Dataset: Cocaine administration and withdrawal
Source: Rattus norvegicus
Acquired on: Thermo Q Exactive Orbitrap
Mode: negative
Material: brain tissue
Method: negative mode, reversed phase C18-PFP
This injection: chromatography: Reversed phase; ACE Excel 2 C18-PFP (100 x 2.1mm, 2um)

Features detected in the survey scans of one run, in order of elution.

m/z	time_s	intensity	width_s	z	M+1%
892.3	215	8.8e3	3	1	41
755.9	215	5.8e3	3	-	-
798.8	216	2.8e4	3	-	-
638.8	216	1.7e4	2	-	-
375.1	216	8.9e3	2	1	39
639.2	216	1.2e4	3	-	-
974.1	217	8.1e3	3	-	-
990.4	217	6.1e3	3	-	-
527.1	217	2.1e4	2	1	49
487.4	217	2.1e4	2	1	23
457.3	217	1.1e4	2	1	42
473.4	217	9.7e3	2	-	-
489.4	217	6.7e3	3	-	-
474.4	217	5.7e3	2	1	29
865.2	218	2.4e4	3	1	30
885.7	218	9.9e3	1	1	27
816.5	218	8.9e3	4	1	32
628.9	218	7.1e3	2	-	-
816.1	219	6.5e3	4	-	-
983.8	219	6.3e3	4	1	53
758.2	219	5.7e3	2	1	57
568.5	219	9.5e3	2	1	26
806.1	219	7.3e3	3	-	-
936.0	219	7.1e3	3	-	-
795.6	220	6.8e3	2	-	-
410.3	220	2.4e4	3	1	29
828.4	220	2.0e4	3	-	-
271.1	220	1.4e4	1	-	-
243.1	220	7.1e3	2	-	-
662.4	220	6.7e3	2	-	-
336.3	220	5.8e3	3	-	-
915.7	221	4.3e4	4	1	48
653.8	221	9.4e3	3	-	-
587.3	221	6.9e3	2	1	38
927.6	221	6.0e3	5	-	-
916.0	221	4.3e4	3	1	48
856.9	221	2.1e4	4	-	-
903.5	221	1.3e4	2	1	47
938.4	221	6.8e3	3	1	85
937.8	222	1.1e4	5	-	-
197.1	222	9.4e3	5	-	-
955.7	222	6.6e3	3	-	-
428.3	222	5.8e3	6	-	-
944.7	222	2.0e4	3	1	45
405.3	222	1.0e4	4	-	-
969.8	222	9.3e3	3	1	37
926.3	223	2.8e4	4	1	33
143.1	223	1.6e4	13	-	-
853.6	223	7.3e3	3	-	-
325.2	223	5.6e3	3	-	-
694.6	223	4.2e4	2	-	-
581.2	223	3.0e4	2	-	-
993.9	223	1.9e4	4	-	-
555.4	223	8.3e3	2	-	-
745.3	224	1.9e4	3	-	-
621.8	224	1.5e4	2	-	-
869.5	224	7.2e3	3	-	-
358.1	224	5.7e3	2	1	27
806.0	225	3.0e4	2	-	-
722.4	225	5.8e3	4	-	-
905.3	225	9.9e3	4	-	-
720.5	225	6.2e3	2	-	-
755.2	226	2.5e4	2	1	13
712.2	226	8.1e3	3	-	-
751.5	226	1.2e4	3	-	-
755.8	226	9.8e3	3	-	-
241.1	227	2.1e4	2	1	16
947.8	227	1.2e4	2	-	-
803.9	227	8.0e3	3	1	29
802.3	227	1.7e4	2	-	-
872.3	227	1.1e4	3	1	50
641.8	227	9.9e3	4	-	-
974.5	228	1.2e4	4	-	-
198.2	228	6.2e3	3	-	-
973.8	228	3.2e4	2	-	-
985.8	228	5.9e3	6	-	-
820.6	229	2.2e4	2	-	-
969.8	229	1.3e4	4	-	-
985.2	229	1.0e4	3	-	-
597.2	229	7.9e3	3	-	-
820.3	229	4.2e4	2	1	6
869.6	229	3.1e4	3	1	52
969.2	229	1.2e4	3	-	-
764.6	230	9.6e3	3	-	-
888.4	230	1.7e4	2	-	-
228.3	230	6.2e3	2	-	-
532.5	230	2.0e4	2	-	-
601.4	231	1.2e4	4	1	35
988.4	232	2.7e4	2	1	18
281.2	232	1.6e4	3	1	23
998.7	232	1.4e4	3	1	98
249.2	232	8.5e3	2	-	-
494.3	232	8.3e3	2	1	30
987.8	232	3.6e4	3	-	-
364.2	232	2.2e4	2	1	28
998.9	232	1.2e4	4	-	-
749.0	232	1.2e4	5	1	20
637.3	232	6.5e3	2	1	26
860.4	232	6.3e3	3	-	-
708.2	232	5.9e3	2	-	-
